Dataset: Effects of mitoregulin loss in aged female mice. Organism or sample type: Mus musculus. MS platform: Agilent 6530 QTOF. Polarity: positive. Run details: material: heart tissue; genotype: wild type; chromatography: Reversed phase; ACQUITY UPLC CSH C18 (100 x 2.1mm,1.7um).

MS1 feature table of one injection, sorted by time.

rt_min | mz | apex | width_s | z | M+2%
6.94 | 1600.072 | 1.2e4 | 4 | 1 | 53
6.94 | 787.540 | 1.1e4 | 7 | 1 | -
6.94 | 368.388 | 3.6e3 | 4 | - | -
6.95 | 1514.113 | 1.5e4 | 7 | 1 | -
6.95 | 1496.069 | 7.7e3 | 6 | 1 | 63
6.95 | 1569.092 | 6.5e3 | 7 | - | -
6.95 | 794.063 | 2.2e3 | 6 | - | -
6.95 | 1587.107 | 1.9e3 | 5 | - | -
6.96 | 627.535 | 1.5e4 | 7 | 1 | 13
6.96 | 560.904 | 5.0e3 | 6 | 2 | -
6.96 | 883.685 | 2.8e3 | 8 | - | -
6.96 | 869.672 | 2.0e3 | 8 | - | -
6.97 | 1651.079 | 1.8e4 | 6 | 1 | 56
6.97 | 785.130 | 8.5e3 | 6 | - | -
6.97 | 851.626 | 8.0e3 | 9 | 1 | -
6.97 | 1670.127 | 5.2e3 | 10 | 1 | -
6.97 | 1120.798 | 4.1e3 | 6 | 1 | -
6.97 | 624.419 | 2.2e3 | 6 | - | -
6.98 | 1568.133 | 1.7e4 | 6 | - | -
6.98 | 766.865 | 1.3e4 | 6 | - | -
6.98 | 1551.054 | 7.0e3 | 4 | 1 | -
6.98 | 865.642 | 6.7e3 | 8 | 1 | 36
6.98 | 101.256 | 2.1e3 | 3 | - | -
6.98 | 623.504 | 2.0e3 | 7 | - | -
7.00 | 840.575 | 1.5e4 | 6 | 1 | 19
7.01 | 659.493 | 5.8e3 | 6 | 2 | -
7.02 | 930.607 | 6.2e3 | 6 | 1 | -
7.02 | 798.559 | 2.4e3 | 11 | 1 | -
7.02 | 439.998 | 1.9e3 | 7 | - | -
7.02 | 1486.031 | 1.8e3 | 3 | - | -
7.03 | 906.485 | 1.1e4 | 4 | 1 | 48
7.03 | 1642.170 | 3.7e3 | 11 | - | -
7.04 | 722.513 | 1.8e4 | 6 | 1 | -
7.04 | 748.528 | 1.8e4 | 6 | - | -
7.04 | 810.944 | 1.2e4 | 4 | - | -
7.04 | 740.545 | 3.9e3 | 9 | 1 | -
7.04 | 1577.073 | 3.7e3 | 4 | - | -
7.04 | 1677.096 | 2.8e3 | 5 | 1 | 62
7.04 | 1512.052 | 2.2e3 | 4 | - | -
7.05 | 1513.055 | 7.7e3 | 6 | 1 | -
7.05 | 596.488 | 4.6e3 | 5 | 1 | -
7.05 | 754.574 | 4.0e3 | 7 | 1 | -
7.05 | 1620.145 | 3.0e3 | 5 | - | -
7.05 | 736.577 | 2.1e3 | 5 | - | -
7.07 | 877.644 | 5.7e3 | 7 | 1 | 21
7.08 | 1522.089 | 1.7e4 | 8 | 1 | -
7.08 | 1584.109 | 1.2e4 | 8 | 1 | -
7.08 | 1602.120 | 9.3e3 | 9 | - | -
7.08 | 891.662 | 5.5e3 | 8 | 1 | 22
7.08 | 770.569 | 4.3e3 | 11 | - | -
7.08 | 910.582 | 3.2e3 | 6 | 1 | -
7.09 | 880.592 | 1.8e4 | 6 | 1 | 18
7.09 | 774.544 | 9.2e3 | 8 | - | -
7.09 | 700.571 | 5.1e3 | 6 | - | -
7.09 | 863.569 | 4.9e3 | 7 | 1 | -
7.09 | 1643.171 | 2.2e3 | 17 | 1 | -
7.10 | 751.561 | 1.3e4 | 5 | - | -
7.10 | 1603.092 | 6.2e3 | 5 | - | -
7.10 | 1622.131 | 5.3e3 | 14 | - | -
7.10 | 1621.123 | 2.1e3 | 17 | - | -
7.11 | 1563.083 | 2.0e3 | 8 | - | -
7.13 | 1507.096 | 2.7e4 | 6 | 1 | 42
7.13 | 760.921 | 1.9e4 | 6 | - | -
7.13 | 1624.151 | 9.1e3 | 8 | 1 | -
7.13 | 859.679 | 3.6e3 | 5 | - | -
7.13 | 589.924 | 2.7e3 | 6 | 2 | -
7.13 | 1499.065 | 2.1e3 | 4 | - | -
7.14 | 771.525 | 4.6e3 | 6 | - | -
7.14 | 761.195 | 3.4e3 | 3 | - | -
7.15 | 619.440 | 2.6e3 | 6 | 3 | -
7.15 | 473.317 | 2.0e3 | 6 | - | -
7.15 | 928.654 | 2.0e3 | 7 | 2 | -
7.16 | 1570.113 | 9.5e3 | 6 | - | -
7.16 | 1538.100 | 2.5e3 | 12 | - | -
7.16 | 770.062 | 2.1e3 | 6 | - | -
7.17 | 1578.154 | 2.7e4 | 7 | 1 | -
7.17 | 1610.144 | 1.9e4 | 6 | 1 | -
7.17 | 624.417 | 6.0e3 | 6 | 1 | -
7.17 | 607.391 | 5.0e3 | 5 | 1 | -
7.17 | 701.574 | 3.0e3 | 11 | 1 | -
7.18 | 708.513 | 6.1e3 | 6 | 1 | 54
7.18 | 1628.158 | 5.5e3 | 11 | 1 | 50
7.18 | 694.496 | 5.5e3 | 6 | 1 | -
7.18 | 1626.160 | 5.0e3 | 16 | - | -
7.18 | 730.577 | 2.9e3 | 7 | 1 | -
7.18 | 1586.107 | 2.7e3 | 17 | 1 | -
7.18 | 936.599 | 2.0e3 | 6 | 1 | -
7.20 | 1530.068 | 1.0e4 | 6 | 1 | -
7.20 | 724.528 | 1.0e4 | 8 | 1 | 15
7.20 | 1498.082 | 9.0e3 | 6 | 1 | 44
7.20 | 1636.159 | 5.5e3 | 6 | 1 | 60
7.20 | 1640.158 | 4.5e3 | 6 | 1 | -
7.20 | 383.365 | 2.8e3 | 6 | 1 | -
7.20 | 825.589 | 2.1e3 | 8 | - | -
7.20 | 1620.138 | 2.0e3 | 12 | - | -
7.21 | 1604.158 | 2.0e4 | 6 | 1 | 88
7.21 | 838.569 | 1.4e4 | 9 | 1 | -
7.21 | 842.571 | 1.3e4 | 7 | 1 | 20
7.21 | 1602.163 | 1.1e4 | 9 | - | -
7.21 | 690.536 | 4.9e3 | 6 | - | -
7.21 | 1562.093 | 3.7e3 | 11 | 1 | -
7.21 | 829.551 | 3.0e3 | 16 | - | -
7.21 | 1632.156 | 3.0e3 | 5 | 1 | 68
7.21 | 680.516 | 2.4e3 | 9 | - | -
7.21 | 826.581 | 2.1e3 | 12 | - | -
7.22 | 1569.160 | 2.4e4 | 6 | - | -
7.22 | 1524.100 | 1.5e4 | 6 | 1 | 48
7.22 | 1612.153 | 1.2e4 | 9 | 1 | 54
7.22 | 1546.106 | 4.8e3 | 6 | - | -
7.22 | 1480.042 | 4.2e3 | 4 | 1 | -
7.22 | 1627.152 | 4.1e3 | 12 | - | -
7.22 | 763.524 | 3.3e3 | 4 | - | -
7.22 | 1000.695 | 2.1e3 | 6 | 1 | -
7.22 | 841.620 | 2.0e3 | 4 | - | -
7.23 | 1608.155 | 1.0e4 | 9 | 1 | -
7.23 | 827.604 | 2.1e3 | 7 | - | -
7.23 | 884.618 | 2.0e3 | 15 | - | -
7.24 | 1506.063 | 4.2e3 | 5 | 1 | -
7.24 | 1553.131 | 3.9e3 | 16 | - | -
7.24 | 316.320 | 2.0e3 | 15 | - | -
7.26 | 1584.159 | 2.1e4 | 6 | 1 | 51
7.26 | 828.550 | 5.6e3 | 13 | - | -
7.27 | 239.147 | 6.3e3 | 14 | - | -
7.27 | 610.404 | 4.6e3 | 6 | 2 | -
7.27 | 799.582 | 2.4e3 | 4 | - | -
7.28 | 567.912 | 2.2e4 | 6 | 2 | -
7.28 | 659.494 | 1.8e4 | 6 | 2 | -
7.28 | 1134.814 | 9.0e3 | 6 | 1 | 26
7.28 | 439.998 | 4.6e3 | 6 | 3 | -
7.28 | 1512.150 | 3.8e3 | 4 | - | -
7.28 | 1317.975 | 3.5e3 | 6 | 1 | 39
7.28 | 509.503 | 3.0e3 | 6 | 1 | -
7.28 | 868.626 | 2.0e3 | 5 | 1 | -
7.29 | 450.430 | 2.1e4 | 6 | 1 | -
7.29 | 856.581 | 3.8e3 | 11 | 1 | -
7.29 | 853.644 | 2.1e3 | 7 | - | -
7.30 | 775.589 | 2.9e4 | 3 | 1 | 15
7.30 | 788.541 | 1.9e4 | 3 | - | -
7.30 | 1545.187 | 1.8e4 | 5 | 1 | 44
7.30 | 1559.130 | 1.5e4 | 13 | 1 | -
7.30 | 906.606 | 7.6e3 | 6 | 1 | 19
7.30 | 840.587 | 6.3e3 | 6 | 1 | -
7.30 | 1573.160 | 5.4e3 | 4 | - | -
7.30 | 1511.168 | 4.3e3 | 4 | - | -
7.32 | 1561.183 | 1.7e4 | 4 | 1 | 49
7.32 | 1519.151 | 1.6e4 | 4 | 1 | 45
7.32 | 1537.180 | 1.1e4 | 6 | - | -
7.32 | 1571.193 | 6.0e3 | 4 | - | -
7.32 | 1564.155 | 4.5e3 | 4 | - | -
7.32 | 603.535 | 4.4e3 | 11 | 1 | -
7.32 | 889.578 | 2.1e3 | 6 | 1 | -
7.33 | 743.604 | 1.7e4 | 5 | 1 | 16
7.33 | 1506.205 | 1.4e4 | 4 | 1 | 40
7.33 | 1482.062 | 3.0e3 | 4 | 1 | 53
7.33 | 1469.121 | 2.9e3 | 5 | 1 | 38
7.34 | 692.559 | 1.1e4 | 8 | 1 | 11
7.34 | 1505.169 | 2.9e3 | 4 | - | -
7.34 | 1488.045 | 1.9e3 | 7 | 1 | -
7.35 | 837.073 | 2.3e3 | 6 | 1 | -
7.35 | 1510.096 | 1.8e3 | 3 | - | -
7.36 | 1532.103 | 2.6e4 | 8 | 1 | 50
7.36 | 1464.042 | 1.7e4 | 5 | 1 | 43
7.36 | 1518.050 | 7.7e3 | 6 | - | -
7.37 | 750.747 | 2.4e4 | 3 | - | -
7.37 | 730.542 | 1.7e4 | 6 | 1 | -
7.37 | 1021.620 | 1.7e4 | 6 | 1 | 55
7.37 | 1512.059 | 3.3e3 | 5 | - | -
7.37 | 607.511 | 1.9e3 | 12 | - | -
7.39 | 849.647 | 1.3e4 | 7 | 1 | 22
7.40 | 605.316 | 2.5e4 | 6 | 1 | 9
7.40 | 860.616 | 1.8e4 | 9 | - | -
7.40 | 619.441 | 3.9e3 | 6 | 3 | -
7.40 | 1494.083 | 3.3e3 | 7 | 1 | -
7.40 | 928.657 | 3.0e3 | 7 | 2 | -
7.41 | 865.651 | 1.7e4 | 6 | 1 | 19
7.41 | 1544.097 | 1.3e4 | 6 | - | -
7.41 | 518.388 | 6.6e3 | 11 | - | -
7.41 | 1521.094 | 3.3e3 | 6 | - | -
7.42 | 1034.762 | 1.0e4 | 11 | 1 | 23
7.42 | 1490.057 | 9.3e3 | 6 | 1 | 47
7.42 | 433.329 | 5.5e3 | 6 | 2 | -
7.42 | 1587.135 | 2.0e3 | 8 | 1 | -
7.43 | 800.544 | 3.7e3 | 3 | - | -
7.43 | 475.378 | 2.0e3 | 9 | - | -
7.45 | 718.573 | 1.8e4 | 7 | 1 | -
7.45 | 517.887 | 9.7e3 | 13 | 1 | -
7.45 | 1209.782 | 5.2e3 | 6 | 1 | -
7.45 | 1019.704 | 1.8e3 | 6 | 1 | -
7.46 | 861.639 | 1.4e4 | 6 | 1 | 16
7.46 | 396.419 | 1.2e4 | 6 | 1 | -
7.46 | 1570.107 | 1.1e4 | 7 | 1 | 52
7.46 | 702.494 | 1.0e4 | 6 | 2 | -
7.46 | 1517.088 | 1.0e4 | 7 | - | -
7.46 | 483.524 | 4.0e3 | 6 | 1 | -
7.46 | 844.614 | 3.2e3 | 5 | 1 | -
7.46 | 1403.972 | 2.8e3 | 6 | 1 | 43
7.46 | 497.539 | 2.8e3 | 6 | 1 | -
7.46 | 468.666 | 2.4e3 | 6 | 3 | -
7.46 | 839.572 | 1.9e3 | 5 | - | -
7.46 | 1594.129 | 1.8e3 | 6 | - | -
7.47 | 875.663 | 9.1e3 | 6 | 1 | 20
7.47 | 1580.109 | 5.2e3 | 8 | 1 | -
7.47 | 656.524 | 4.1e3 | 6 | 1 | -
7.47 | 391.284 | 2.9e3 | 21 | 1 | -
7.47 | 1596.129 | 2.3e3 | 8 | 1 | -
7.48 | 647.459 | 4.1e3 | 7 | 1 | -
7.48 | 1564.108 | 3.5e3 | 10 | - | -
7.48 | 415.212 | 2.5e3 | 23 | - | -
7.48 | 606.509 | 2.1e3 | 6 | - | -
7.48 | 242.283 | 1.9e3 | 28 | - | -
7.49 | 1192.802 | 4.6e3 | 5 | 1 | -
7.49 | 283.175 | 3.0e3 | 25 | - | -
7.50 | 239.149 | 9.0e3 | 21 | 1 | -
7.50 | 771.585 | 8.8e3 | 6 | - | -
7.50 | 288.289 | 7.0e3 | 11 | 1 | -
7.50 | 522.596 | 4.8e3 | 6 | 1 | -
7.50 | 1547.112 | 3.7e3 | 8 | - | -
7.50 | 344.228 | 2.9e3 | 26 | - | -
7.50 | 432.241 | 2.2e3 | 14 | 1 | -
7.50 | 1162.769 | 2.1e3 | 6 | 1 | 69
7.50 | 763.552 | 2.0e3 | 4 | - | -
7.50 | 502.319 | 1.8e3 | 10 | - | -
7.52 | 130.158 | 2.8e4 | 24 | 1 | -
7.52 | 118.086 | 1.1e4 | 9 | - | -
7.52 | 195.122 | 9.4e3 | 25 | 1 | -
7.52 | 801.082 | 7.2e3 | 5 | 2 | -
7.52 | 134.116 | 6.4e3 | 9 | 1 | -
7.52 | 224.127 | 6.3e3 | 10 | - | -
7.52 | 534.392 | 5.9e3 | 5 | 3 | -
7.52 | 1569.129 | 5.3e3 | 11 | - | -
7.52 | 828.555 | 4.7e3 | 7 | - | -
7.52 | 300.201 | 4.4e3 | 24 | - | -
7.52 | 186.058 | 3.7e3 | 8 | - | -
7.52 | 316.321 | 3.3e3 | 14 | - | -
7.52 | 844.599 | 3.2e3 | 5 | - | -
7.52 | 222.112 | 2.9e3 | 11 | - | -
7.52 | 256.175 | 2.6e3 | 24 | - | -
7.52 | 194.117 | 2.6e3 | 22 | - | -
7.52 | 971.604 | 2.4e3 | 4 | 1 | 51
7.53 | 1264.894 | 4.8e3 | 4 | 1 | 46
7.53 | 672.548 | 4.5e3 | 3 | 1 | -
7.53 | 1199.779 | 4.0e3 | 2 | - | -
7.53 | 826.578 | 3.5e3 | 4 | 1 | -
7.53 | 1278.910 | 3.1e3 | 3 | 1 | -
7.53 | 151.095 | 3.0e3 | 23 | - | -
7.53 | 1215.751 | 2.7e3 | 3 | - | -
7.53 | 736.567 | 2.6e3 | 3 | - | -
7.53 | 886.632 | 2.3e3 | 7 | 1 | -
7.54 | 571.426 | 4.8e3 | 4 | 1 | -
7.54 | 658.531 | 4.6e3 | 3 | - | -
7.55 | 711.567 | 1.4e4 | 4 | 1 | -
7.55 | 821.621 | 1.0e4 | 6 | - | -
7.55 | 1607.177 | 8.8e3 | 4 | - | -
7.55 | 1576.157 | 8.1e3 | 4 | 1 | 72
7.55 | 872.558 | 7.6e3 | 4 | 1 | -
7.55 | 1638.173 | 5.2e3 | 4 | 1 | -
7.55 | 1624.139 | 3.3e3 | 3 | 1 | -
7.55 | 1616.155 | 2.5e3 | 4 | - | -
7.56 | 1628.195 | 1.8e4 | 4 | 1 | 65
7.56 | 1600.132 | 1.5e4 | 5 | 1 | -
7.56 | 954.607 | 1.1e4 | 5 | 1 | -
7.56 | 1690.173 | 9.9e3 | 11 | 1 | 61
7.56 | 845.596 | 7.4e3 | 11 | 2 | -
7.56 | 800.565 | 5.4e3 | 6 | - | -
7.56 | 1618.173 | 4.3e3 | 9 | - | -
7.56 | 935.721 | 4.3e3 | 12 | - | -
7.56 | 1262.388 | 4.2e3 | 9 | 2 | -
7.56 | 921.706 | 2.4e3 | 3 | - | -
7.58 | 1679.186 | 3.5e3 | 7 | 2 | -
7.59 | 1644.192 | 1.3e4 | 8 | 1 | 57
7.60 | 149.254 | 4.7e3 | 4 | - | -
7.61 | 837.268 | 2.4e4 | 9 | - | -
7.61 | 149.027 | 6.1e3 | 4 | - | -
7.61 | 149.141 | 5.7e3 | 4 | - | -
7.61 | 148.915 | 4.5e3 | 4 | - | -
7.62 | 841.619 | 4.5e3 | 4 | - | -
7.63 | 1565.199 | 2.5e4 | 7 | 1 | 51
7.65 | 706.547 | 2.5e3 | 4 | - | -
7.66 | 1694.202 | 5.3e3 | 6 | 1 | 77
7.67 | 754.545 | 2.0e4 | 6 | 1 | -
7.67 | 745.592 | 1.4e4 | 16 | 1 | -
7.67 | 1626.151 | 1.1e4 | 7 | 1 | -
7.67 | 632.525 | 2.7e3 | 8 | - | -
7.67 | 859.593 | 2.7e3 | 6 | - | -
7.68 | 979.610 | 9.7e3 | 6 | 1 | 57
7.68 | 1465.165 | 4.0e3 | 5 | 1 | -
7.68 | 1458.090 | 3.8e3 | 5 | 1 | -
7.68 | 1629.670 | 3.2e3 | 4 | 1 | -
7.68 | 1631.172 | 2.2e3 | 4 | - | -
7.69 | 1484.104 | 1.2e4 | 6 | 1 | 47
7.69 | 1590.143 | 5.4e3 | 6 | - | -
7.69 | 1212.370 | 2.0e3 | 3 | 2 | -
7.71 | 796.079 | 3.1e3 | 4 | - | -
7.71 | 1643.176 | 2.9e3 | 5 | - | -
7.71 | 873.565 | 2.4e3 | 7 | - | -
7.72 | 756.553 | 1.9e4 | 7 | - | -
7.72 | 780.567 | 8.1e3 | 5 | 1 | -
7.72 | 1612.151 | 3.5e3 | 6 | 1 | -
7.72 | 1605.177 | 2.1e3 | 6 | - | -
7.72 | 1592.664 | 1.9e3 | 3 | 1 | -
7.73 | 964.651 | 5.4e3 | 5 | 1 | -
7.73 | 1508.112 | 2.3e3 | 6 | 1 | -
7.73 | 1225.882 | 2.3e3 | 4 | 2 | -
7.74 | 1510.121 | 1.4e4 | 6 | 1 | 54
7.74 | 766.569 | 8.4e3 | 5 | 1 | -
7.74 | 1616.159 | 6.5e3 | 6 | 1 | -
7.74 | 1516.128 | 3.9e3 | 5 | - | -
7.74 | 718.576 | 3.9e3 | 7 | 1 | -
7.74 | 809.088 | 3.8e3 | 5 | - | -
7.74 | 647.459 | 3.0e3 | 5 | 1 | -
7.74 | 1605.669 | 1.9e3 | 4 | 1 | -
7.75 | 118.123 | 1.7e4 | 8 | 1 | -
7.75 | 1005.625 | 6.8e3 | 6 | 1 | 58
7.75 | 1491.178 | 4.6e3 | 4 | 1 | 49
7.75 | 239.149 | 4.2e3 | 9 | - | -
7.75 | 848.639 | 3.2e3 | 3 | - | -
7.75 | 1188.375 | 2.5e3 | 4 | 2 | -
7.75 | 1199.869 | 2.2e3 | 3 | 2 | -
7.75 | 1529.142 | 2.1e3 | 6 | 1 | -
7.75 | 1138.862 | 1.9e3 | 3 | - | -
7.77 | 822.603 | 2.1e4 | 7 | 1 | 18
7.77 | 130.159 | 1.4e4 | 8 | 1 | -
7.77 | 1542.142 | 1.1e4 | 4 | 1 | -
7.77 | 1536.134 | 9.5e3 | 5 | 1 | 54
7.77 | 1517.188 | 9.4e3 | 3 | 1 | 55
7.77 | 772.079 | 6.9e3 | 4 | - | -
7.77 | 779.587 | 4.7e3 | 4 | - | -
7.77 | 1534.124 | 4.6e3 | 5 | 1 | -
7.77 | 709.502 | 4.5e3 | 5 | 2 | -
7.77 | 706.573 | 4.4e3 | 6 | 1 | -
7.77 | 118.086 | 3.6e3 | 9 | - | -
7.77 | 288.290 | 3.2e3 | 8 | - | -
7.77 | 1532.135 | 3.0e3 | 4 | 1 | -
7.77 | 224.128 | 2.4e3 | 7 | - | -
7.77 | 134.117 | 2.3e3 | 6 | - | -
7.77 | 1162.863 | 2.2e3 | 4 | 2 | -
7.77 | 300.202 | 2.2e3 | 8 | - | -
7.78 | 762.937 | 2.8e4 | 6 | - | -
7.78 | 780.589 | 1.1e4 | 6 | 1 | -
7.78 | 1460.103 | 5.5e3 | 5 | 1 | 50
7.78 | 195.123 | 5.0e3 | 9 | - | -
7.78 | 801.088 | 5.0e3 | 5 | 2 | -
7.78 | 847.687 | 3.9e3 | 5 | - | -
7.78 | 975.716 | 3.4e3 | 6 | 1 | -
7.78 | 1151.366 | 2.7e3 | 3 | 2 | -
7.78 | 534.393 | 2.6e3 | 4 | 3 | -
7.78 | 517.888 | 2.6e3 | 7 | 2 | -
7.78 | 703.567 | 2.0e3 | 7 | - | -
7.79 | 753.574 | 1.9e4 | 4 | 1 | -
7.79 | 798.586 | 1.2e4 | 7 | 1 | -
7.79 | 765.570 | 6.9e3 | 6 | - | -
7.79 | 1567.171 | 4.8e3 | 6 | - | -
7.79 | 863.635 | 4.4e3 | 11 | 1 | -
7.79 | 1551.144 | 2.0e3 | 6 | - | -
7.80 | 1574.162 | 1.3e4 | 6 | - | -
7.80 | 1544.149 | 1.3e4 | 6 | 1 | -
7.80 | 1526.120 | 8.8e3 | 6 | 1 | 46
7.80 | 1575.134 | 7.1e3 | 4 | 1 | 28
7.80 | 930.605 | 2.1e3 | 4 | - | -
7.81 | 1644.191 | 2.8e4 | 6 | 1 | -
7.81 | 1626.147 | 2.2e4 | 11 | 1 | -
7.81 | 1625.151 | 4.6e3 | 3 | - | -
7.81 | 1493.077 | 2.9e3 | 4 | - | -
7.81 | 1563.149 | 1.8e3 | 13 | 1 | -
7.82 | 911.721 | 1.9e3 | 12 | - | -
7.84 | 895.680 | 1.9e3 | 11 | - | -
7.85 | 1606.141 | 2.1e4 | 9 | - | -
7.85 | 813.256 | 4.3e3 | 9 | - | -
7.85 | 121.092 | 3.3e3 | 6 | - | -
7.86 | 794.910 | 2.5e4 | 7 | - | -
7.86 | 119.117 | 6.9e3 | 6 | - | -
7.86 | 119.221 | 6.4e3 | 5 | - | -
7.86 | 119.014 | 5.6e3 | 6 | - | -
7.86 | 208.995 | 3.7e3 | 6 | - | -
7.86 | 119.428 | 3.6e3 | 6 | - | -
7.86 | 209.509 | 3.4e3 | 5 | - | -
7.86 | 120.990 | 3.1e3 | 6 | - | -
7.86 | 118.910 | 3.1e3 | 6 | - | -
7.86 | 119.530 | 2.8e3 | 6 | - | -
7.86 | 120.885 | 2.5e3 | 6 | - | -
7.86 | 121.197 | 2.5e3 | 6 | - | -
7.86 | 121.301 | 2.3e3 | 7 | - | -
7.86 | 211.446 | 1.9e3 | 4 | - | -
7.87 | 117.256 | 1.0e4 | 6 | - | -
7.87 | 117.359 | 9.6e3 | 6 | - | -
7.87 | 117.462 | 7.7e3 | 5 | - | -
7.87 | 117.566 | 5.3e3 | 6 | - | -
7.87 | 119.324 | 5.0e3 | 6 | - | -
7.87 | 209.252 | 4.7e3 | 6 | - | -
7.87 | 117.050 | 4.3e3 | 6 | - | -
7.87 | 117.669 | 3.2e3 | 4 | - | -
7.87 | 209.125 | 3.0e3 | 5 | - | -
7.87 | 116.948 | 1.9e3 | 6 | - | -
7.88 | 795.208 | 3.0e3 | 5 | - | -
7.88 | 651.536 | 2.8e3 | 8 | - | -
7.88 | 119.633 | 1.9e3 | 6 | - | -
7.90 | 726.544 | 1.9e4 | 12 | 1 | -
7.90 | 1518.088 | 3.4e3 | 6 | 1 | -
7.90 | 849.467 | 2.3e3 | 8 | 1 | -
7.91 | 846.637 | 7.2e3 | 8 | 1 | -
